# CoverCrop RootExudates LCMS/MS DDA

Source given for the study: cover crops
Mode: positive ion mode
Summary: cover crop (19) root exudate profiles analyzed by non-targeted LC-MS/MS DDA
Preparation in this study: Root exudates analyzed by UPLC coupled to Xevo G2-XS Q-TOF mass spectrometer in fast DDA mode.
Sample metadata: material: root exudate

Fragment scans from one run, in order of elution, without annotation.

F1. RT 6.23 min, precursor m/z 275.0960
[79.0568,24]
[89.0507,20]
[91.0513,76]
[91.0585,96]
[103.0610,39]
[105.0367,60]
[105.0711,100]
[106.0796,21]
[117.0761,24]
[118.0653,21]
[119.0782,33]
[119.0873,100]
[129.0674,26]
[131.0842,51]
[133.0668,19]
[133.0997,41]
[142.0842,28]
[143.0870,31]
[145.0803,19]
[145.1010,48]
[157.1054,33]
[159.0845,42]
[179.0872,18]
[211.1121,19]
[232.1147,53]
[243.0881,48]
[247.1349,22]
[258.1137,27]

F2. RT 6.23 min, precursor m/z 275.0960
[67.0600,17]
[91.0512,19]
[91.0577,59]
[105.0328,24]
[105.0708,100]
[105.0779,28]
[106.0749,36]
[117.0708,22]
[119.0828,26]
[119.0894,63]
[121.1061,26]
[131.0809,24]
[131.0918,27]
[135.1178,21]
[143.0932,32]
[155.0881,20]
[158.0345,44]
[183.0894,18]
[196.0967,22]
[201.1341,22]
[217.1111,18]
[230.0918,23]
[240.1094,26]
[242.0956,22]
[243.0802,19]
[243.0971,23]
[246.1239,19]
[258.1065,24]

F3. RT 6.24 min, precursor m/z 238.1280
[180.0814,100]
[181.0874,18]
[182.0971,6]
[194.0963,10]
[195.1035,5]
[196.1126,6]
[222.1262,16]
[222.1383,4]
[223.1349,52]

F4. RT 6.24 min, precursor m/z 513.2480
[114.0942,28]
[130.0633,30]
[135.0497,25]
[160.0799,34]
[169.1494,33]
[175.0601,27]
[179.0385,44]
[184.1709,25]
[207.0640,38]
[257.1228,41]
[268.2400,33]
[281.1135,32]
[285.1961,28]
[308.1236,29]
[315.1446,33]
[317.0939,53]
[318.1154,24]
[330.1514,29]
[354.1975,24]
[371.1478,27]
[404.9479,25]
[406.2305,33]
[431.1451,37]
[431.1578,100]
[432.1487,37]
[481.2012,25]
[485.1047,33]
[495.2944,33]

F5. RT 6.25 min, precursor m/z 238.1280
[180.0804,100]
[181.0845,13]
[182.0970,5]
[194.0987,10]
[195.1079,6]
[222.1265,18]
[223.1355,65]
[224.1373,5]

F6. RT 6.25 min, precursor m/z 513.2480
[145.0528,34]
[147.0089,19]
[148.1207,20]
[149.0244,40]
[169.0899,21]
[175.1374,44]
[204.1075,42]
[207.0705,21]
[215.0962,20]
[231.1305,19]
[258.1998,28]
[291.0834,29]
[291.2015,19]
[298.1205,23]
[317.0864,52]
[318.0652,28]
[327.1877,23]
[341.2477,20]
[353.1962,19]
[376.2138,21]
[397.1562,30]
[400.1850,19]
[403.2292,33]
[404.2601,20]
[428.6682,60]
[431.1502,100]
[473.3551,20]
[477.2336,20]

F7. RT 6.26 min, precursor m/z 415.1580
[69.0758,4]
[96.0811,3]
[114.0896,4]
[160.0724,7]
[160.0850,4]
[171.0852,4]
[181.0580,4]
[201.1603,3]
[213.2061,3]
[216.0975,3]
[217.0451,3]
[219.9686,3]
[228.1763,4]
[251.1256,4]
[252.1235,7]
[262.1022,13]
[262.1128,22]
[263.1512,4]
[298.1492,4]
[301.0957,3]
[301.1218,14]
[302.1024,100]
[303.1011,6]
[315.1699,4]
[339.1016,3]
[369.2104,4]
[385.1180,4]
[401.1115,3]

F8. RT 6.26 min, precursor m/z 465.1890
[256.1004,14]
[257.1070,100]
[258.1110,14]
[288.1263,52]
[289.1296,7]
[319.1421,3]

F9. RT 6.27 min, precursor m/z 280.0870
[121.0282,22]
[149.0231,100]
[150.0275,3]
[202.0499,8]
[280.0901,5]

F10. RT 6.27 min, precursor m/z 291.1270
[107.0474,89]
[111.0467,49]
[113.1229,54]
[115.0538,43]
[121.0483,46]
[121.0708,47]
[127.0577,46]
[131.0919,56]
[132.0440,38]
[147.0808,41]
[148.1210,43]
[157.1091,86]
[159.1255,85]
[169.1128,44]
[171.0636,48]
[177.0866,100]
[186.0517,38]
[196.0405,46]
[200.1116,47]
[203.1635,46]
[204.0918,60]
[210.1258,49]
[229.0922,40]
[243.0994,77]
[249.9924,40]
[256.2156,43]
[259.0898,76]
[273.0976,49]

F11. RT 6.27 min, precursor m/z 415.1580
[114.0946,17]
[133.1047,11]
[148.0755,13]
[160.0795,13]
[161.0938,11]
[184.1805,8]
[213.0452,7]
[213.0562,12]
[245.1205,13]
[252.1324,9]
[253.0928,7]
[258.1100,8]
[262.1017,30]
[301.1184,17]
[301.1303,11]
[302.0979,100]
[302.1125,31]
[303.1035,8]
[303.1176,12]
[305.1688,7]
[306.2060,8]
[322.1483,8]
[325.1904,8]
[335.2492,8]
[351.2043,8]
[387.1566,7]
[399.6538,13]
[415.1567,19]

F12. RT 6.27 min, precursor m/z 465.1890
[255.0917,3]
[256.0997,12]
[257.1067,100]
[258.1109,17]
[288.1249,53]
[289.1305,8]
[319.1462,4]
